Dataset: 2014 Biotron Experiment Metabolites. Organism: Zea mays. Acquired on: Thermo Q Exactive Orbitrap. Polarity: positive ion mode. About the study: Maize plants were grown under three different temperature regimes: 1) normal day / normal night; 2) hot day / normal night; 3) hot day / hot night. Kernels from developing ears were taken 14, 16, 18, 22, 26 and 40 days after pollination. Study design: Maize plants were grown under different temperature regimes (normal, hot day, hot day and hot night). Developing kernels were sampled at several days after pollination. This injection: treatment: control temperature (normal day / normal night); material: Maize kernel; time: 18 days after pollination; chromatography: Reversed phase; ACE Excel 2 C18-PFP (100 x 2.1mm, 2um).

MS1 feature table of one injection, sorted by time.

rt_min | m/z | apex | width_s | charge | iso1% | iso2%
8.75 | 89.5073 | 1.4e6 | 2 | - | - | -
8.75 | 102.0074 | 3.2e5 | 7 | - | - | -
8.75 | 267.1565 | 3.3e5 | 8 | 1 | 16 | -
8.76 | 70.0132 | 4.3e5 | 2 | - | - | -
8.76 | 102.0564 | 1.3e5 | 9 | - | - | -
8.77 | 91.0282 | 7.0e5 | 5 | - | - | -
8.77 | 106.0294 | 1.9e5 | 219 | - | - | -
8.77 | 83.5176 | 1.8e5 | 2 | - | - | -
8.77 | 255.9442 | 9.3e4 | 116 | - | - | -
8.77 | 224.0119 | 8.3e4 | 189 | - | - | -
8.78 | 102.0457 | 3.0e5 | 5 | - | - | -
8.78 | 123.0408 | 1.2e5 | 150 | - | - | -
8.78 | 110.5224 | 1.2e6 | 236 | - | - | -
8.79 | 102.5332 | 9.5e5 | 214 | - | - | -
8.80 | 174.9991 | 1.4e5 | 54 | - | - | -
8.80 | 91.5052 | 8.0e4 | 44 | - | - | -
8.82 | 70.0132 | 4.3e5 | 6 | - | - | -
8.82 | 102.0063 | 2.3e5 | 3 | - | - | -
8.83 | 89.5072 | 1.3e6 | 3 | - | - | -
8.83 | 189.0650 | 1.6e5 | 4 | - | - | -
8.83 | 73.5324 | 1.4e5 | 5 | - | - | -
8.83 | 212.1412 | 9.4e4 | 4 | - | - | -
8.84 | 191.1157 | 1.3e5 | 5 | - | - | -
8.84 | 236.1257 | 1.3e5 | 4 | - | - | -
8.84 | 167.0833 | 1.1e6 | 4 | 1 | 6 | -
8.84 | 291.0976 | 9.6e4 | 4 | - | - | -
8.84 | 241.1047 | 9.3e4 | 4 | - | - | -
8.86 | 83.5176 | 1.6e5 | 2 | - | - | -
8.86 | 90.0090 | 8.1e4 | 3 | - | - | -
8.87 | 110.5191 | 2.0e5 | 182 | - | - | -
8.87 | 109.0424 | 1.4e5 | 61 | - | - | -
8.88 | 163.0459 | 2.4e5 | 188 | - | - | -
8.88 | 103.0322 | 5.2e5 | 275 | - | - | -
8.88 | 163.0756 | 9.1e4 | 5 | - | - | -
8.89 | 70.0132 | 4.4e5 | 3 | - | - | -
8.89 | 168.0162 | 3.6e5 | 317 | - | - | -
8.90 | 102.0137 | 1.0e5 | 3 | - | - | -
8.91 | 142.0702 | 5.4e5 | 4 | - | - | -
8.91 | 73.5324 | 1.3e5 | 6 | - | - | -
8.91 | 180.1597 | 1.2e5 | 4 | - | - | -
8.91 | 89.0605 | 1.2e5 | 4 | - | - | -
8.91 | 107.0709 | 3.6e5 | 4 | - | - | -
8.91 | 208.1909 | 1.5e5 | 5 | - | - | -
8.91 | 102.0561 | 1.3e5 | 7 | - | - | -
8.91 | 130.0865 | 8.8e4 | 6 | - | - | -
8.91 | 142.1228 | 8.1e4 | 7 | - | - | -
8.93 | 90.0088 | 8.4e4 | 7 | - | - | -
8.93 | 112.5199 | 9.0e4 | 2 | - | - | -
8.94 | 252.1567 | 9.3e4 | 4 | - | - | -
8.94 | 160.5681 | 1.0e5 | 14 | - | - | -
8.95 | 89.5043 | 8.5e4 | 6 | - | - | -
8.96 | 70.0132 | 4.1e5 | 2 | - | - | -
8.96 | 222.0761 | 3.9e5 | 4 | 1 | 10 | -
8.96 | 171.5418 | 1.5e5 | 4 | - | - | -
8.96 | 244.0577 | 3.6e5 | 4 | 1 | 13 | -
8.97 | 123.5507 | 1.0e5 | 36 | - | - | -
8.98 | 102.0611 | 2.6e5 | 2 | - | - | -
8.98 | 102.0063 | 2.5e5 | 4 | - | - | -
8.98 | 82.0198 | 1.1e5 | 5 | - | - | -
8.98 | 102.0071 | 3.2e5 | 6 | - | - | -
8.98 | 102.0132 | 1.0e5 | 3 | - | - | -
8.98 | 123.0554 | 9.4e4 | 57 | - | - | -
8.99 | 140.0548 | 1.8e5 | 13 | - | - | -
8.99 | 112.5201 | 1.1e5 | 4 | - | - | -
9.01 | 89.5072 | 1.3e6 | 6 | - | - | -
9.01 | 102.0562 | 1.2e5 | 6 | - | - | -
9.02 | 90.0089 | 8.0e4 | 5 | - | - | -
9.02 | 70.0132 | 4.1e5 | 7 | - | - | -
9.03 | 185.0236 | 3.7e5 | 291 | - | - | -
9.04 | 169.0573 | 1.6e5 | 5 | 2 | 20 | -
9.05 | 239.0889 | 1.3e6 | 5 | 1 | 10 | -
9.05 | 217.1073 | 3.2e5 | 5 | - | - | -
9.05 | 102.0627 | 2.1e5 | 6 | - | - | -
9.05 | 253.1775 | 1.5e5 | 4 | - | - | -
9.05 | 102.0127 | 1.4e5 | 6 | - | - | -
9.06 | 102.0617 | 3.3e5 | 13 | - | - | -
9.07 | 91.0252 | 1.1e5 | 7 | - | - | -
9.07 | 184.1333 | 2.0e5 | 5 | - | - | -
9.08 | 206.1151 | 4.2e5 | 4 | 1 | 11 | -
9.08 | 331.2094 | 1.4e5 | 7 | - | - | -
9.09 | 91.0281 | 6.4e5 | 5 | - | - | -
9.10 | 73.5324 | 1.5e5 | 9 | - | - | -
9.10 | 194.1183 | 8.1e4 | 175 | - | - | -
9.11 | 70.0132 | 3.4e5 | 2 | - | - | -
9.11 | 210.0784 | 1.2e5 | 5 | - | - | -
9.11 | 146.4997 | 1.1e5 | 44 | - | - | -
9.12 | 83.5176 | 1.7e5 | 5 | - | - | -
9.12 | 299.1491 | 1.0e5 | 5 | - | - | -
9.12 | 321.1313 | 3.1e5 | 4 | 1 | 17 | -
9.12 | 129.1277 | 2.2e5 | 8 | 1 | 10 | -
9.13 | 70.0133 | 3.8e5 | 2 | - | - | -
9.14 | 90.0089 | 9.3e4 | 2 | - | - | -
9.16 | 112.5202 | 1.1e5 | 6 | - | - | -
9.16 | 221.6092 | 9.4e4 | 3 | 2 | 27 | -
9.16 | 82.0198 | 9.3e4 | 2 | - | - | -
9.16 | 91.0282 | 6.3e5 | 10 | - | - | -
9.17 | 70.0133 | 3.4e5 | 2 | - | - | -
9.18 | 90.0090 | 9.1e4 | 4 | - | - | -
9.19 | 83.5176 | 1.6e5 | 4 | - | - | -
9.19 | 79.0186 | 1.1e5 | 41 | - | - | -
9.19 | 217.9985 | 1.0e5 | 187 | - | - | -
9.20 | 89.5073 | 1.3e6 | 4 | - | - | -
9.20 | 70.0132 | 3.7e5 | 2 | - | - | -
9.20 | 82.0199 | 9.9e4 | 4 | - | - | -
9.21 | 82.0229 | 4.5e5 | 20 | - | - | -
9.22 | 89.5072 | 1.3e6 | 1 | - | - | -
9.22 | 145.1225 | 9.1e4 | 11 | - | - | -
9.22 | 122.5438 | 8.5e4 | 5 | - | - | -
9.23 | 70.0132 | 3.6e5 | 2 | - | - | -
9.23 | 227.5911 | 1.1e5 | 3 | 2 | 28 | -
9.23 | 72.0817 | 3.3e5 | 32 | - | - | -
9.23 | 102.0127 | 1.3e5 | 4 | - | - | -
9.24 | 73.5324 | 1.4e5 | 6 | - | - | -
9.24 | 112.5201 | 9.3e4 | 4 | - | - | -
9.25 | 99.0560 | 7.0e5 | 31 | - | - | -
9.25 | 89.5072 | 1.3e6 | 4 | - | - | -
9.25 | 102.0081 | 2.6e5 | 3 | - | - | -
9.25 | 82.0198 | 9.3e4 | 3 | - | - | -
9.26 | 88.5097 | 8.7e4 | 15 | - | - | -
9.27 | 91.0252 | 1.1e5 | 3 | - | - | -
9.28 | 102.0130 | 1.3e5 | 4 | - | - | -
9.28 | 95.0446 | 4.3e5 | 96 | - | - | -
9.28 | 102.0076 | 3.2e5 | 2 | - | - | -
9.28 | 225.0756 | 3.1e5 | 4 | 1 | 13 | -
9.28 | 207.0653 | 1.2e5 | 4 | - | - | -
9.29 | 83.5175 | 1.7e5 | 4 | - | - | -
9.29 | 146.4996 | 1.1e5 | 24 | - | - | -
9.29 | 102.0233 | 3.8e5 | 7 | - | - | -
9.29 | 102.0613 | 3.2e5 | 5 | - | - | -
9.29 | 102.0119 | 1.2e5 | 3 | - | - | -
9.29 | 177.1274 | 9.5e4 | 4 | - | - | -
9.29 | 122.5328 | 8.1e4 | 7 | - | - | -
9.30 | 111.5413 | 8.5e5 | 287 | - | - | -
9.30 | 102.0067 | 3.4e5 | 2 | - | - | -
9.30 | 82.0199 | 8.4e4 | 3 | - | - | -
9.31 | 91.0281 | 5.7e5 | 1 | - | - | -
9.31 | 151.0225 | 1.2e5 | 187 | - | - | -
9.32 | 83.5176 | 1.7e5 | 2 | - | - | -
9.32 | 112.5200 | 8.1e4 | 2 | - | - | -
9.33 | 89.5073 | 1.3e6 | 3 | - | - | -
9.33 | 269.1358 | 2.2e5 | 13 | - | - | -
9.33 | 73.5324 | 1.3e5 | 3 | - | - | -
9.33 | 91.0281 | 5.2e5 | 1 | - | - | -
9.33 | 199.1306 | 1.2e5 | 5 | - | - | -
9.33 | 90.0089 | 8.6e4 | 7 | - | - | -
9.34 | 155.0599 | 6.6e5 | 4 | 2 | 13 | -
9.34 | 175.5731 | 2.9e5 | 4 | 2 | 21 | -
9.34 | 127.1120 | 8.5e4 | 8 | - | - | -
9.34 | 89.5072 | 1.2e6 | 1 | - | - | -
9.34 | 70.0132 | 3.5e5 | 2 | - | - | -
9.34 | 82.0198 | 1.0e5 | 5 | - | - | -
9.35 | 83.5176 | 1.6e5 | 1 | - | - | -
9.35 | 91.0282 | 5.8e5 | 3 | - | - | -
9.37 | 208.1310 | 3.1e5 | 14 | - | - | -
9.37 | 83.5175 | 1.5e5 | 1 | - | - | -
9.37 | 112.5202 | 9.5e4 | 3 | - | - | -
9.38 | 91.0251 | 8.9e4 | 2 | - | - | -
9.39 | 90.0090 | 8.3e4 | 3 | - | - | -
9.39 | 186.1489 | 1.9e5 | 14 | - | - | -
9.39 | 102.0564 | 1.3e5 | 7 | - | - | -
9.39 | 113.1078 | 1.0e5 | 273 | - | - | -
9.40 | 73.5324 | 1.3e5 | 4 | - | - | -
9.41 | 102.0616 | 3.2e5 | 11 | - | - | -
9.41 | 83.5177 | 1.7e5 | 2 | - | - | -
9.42 | 99.0560 | 7.0e5 | 38 | - | - | -
9.42 | 81.5189 | 4.2e5 | 2 | - | - | -
9.42 | 102.0460 | 3.7e5 | 5 | - | - | -
9.42 | 70.0132 | 3.6e5 | 3 | - | - | -
9.42 | 102.0236 | 2.9e5 | 3 | - | - | -
9.44 | 113.0363 | 1.2e5 | 2 | - | - | -
9.44 | 123.5506 | 9.8e4 | 6 | - | - | -
9.44 | 90.5075 | 1.7e5 | 51 | - | - | -
9.45 | 296.9710 | 9.4e4 | 152 | - | - | -
9.46 | 82.0229 | 4.5e5 | 6 | - | - | -
9.46 | 82.0197 | 8.8e4 | 3 | - | - | -
9.46 | 123.5466 | 8.1e4 | 1 | - | - | -
9.47 | 89.5072 | 1.3e6 | 2 | - | - | -
9.47 | 183.0783 | 1.1e5 | 4 | - | - | -
9.47 | 83.5176 | 1.8e5 | 5 | - | - | -
9.47 | 73.5324 | 1.3e5 | 3 | - | - | -
9.48 | 101.0608 | 1.1e5 | 10 | - | - | -
9.48 | 132.0353 | 8.7e4 | 3 | - | - | -
9.49 | 70.0132 | 3.6e5 | 2 | - | - | -
9.49 | 191.1277 | 1.8e5 | 8 | 1 | 14 | -
9.49 | 119.0258 | 1.1e5 | 159 | - | - | -
9.49 | 112.5201 | 9.9e4 | 8 | - | - | -
9.50 | 195.9938 | 3.0e5 | 254 | - | - | -
9.50 | 250.1415 | 1.4e5 | 4 | - | - | -
9.52 | 211.1693 | 2.3e5 | 4 | 1 | 16 | -
9.52 | 88.5097 | 9.4e4 | 19 | - | - | -
9.52 | 89.5072 | 1.3e6 | 3 | - | - | -
9.52 | 251.1617 | 9.7e5 | 4 | 1 | 13 | -
9.52 | 102.0617 | 3.2e5 | 6 | - | - | -
9.53 | 70.0132 | 3.8e5 | 2 | - | - | -
9.55 | 82.0198 | 9.4e4 | 6 | - | - | -
9.56 | 213.1098 | 6.4e5 | 9 | 1 | 10 | -
9.57 | 70.0132 | 3.1e5 | 4 | - | - | -
9.58 | 216.1597 | 1.3e5 | 5 | - | - | -
9.59 | 224.1623 | 9.0e4 | 4 | - | - | -
9.59 | 389.2509 | 8.8e4 | 7 | - | - | -
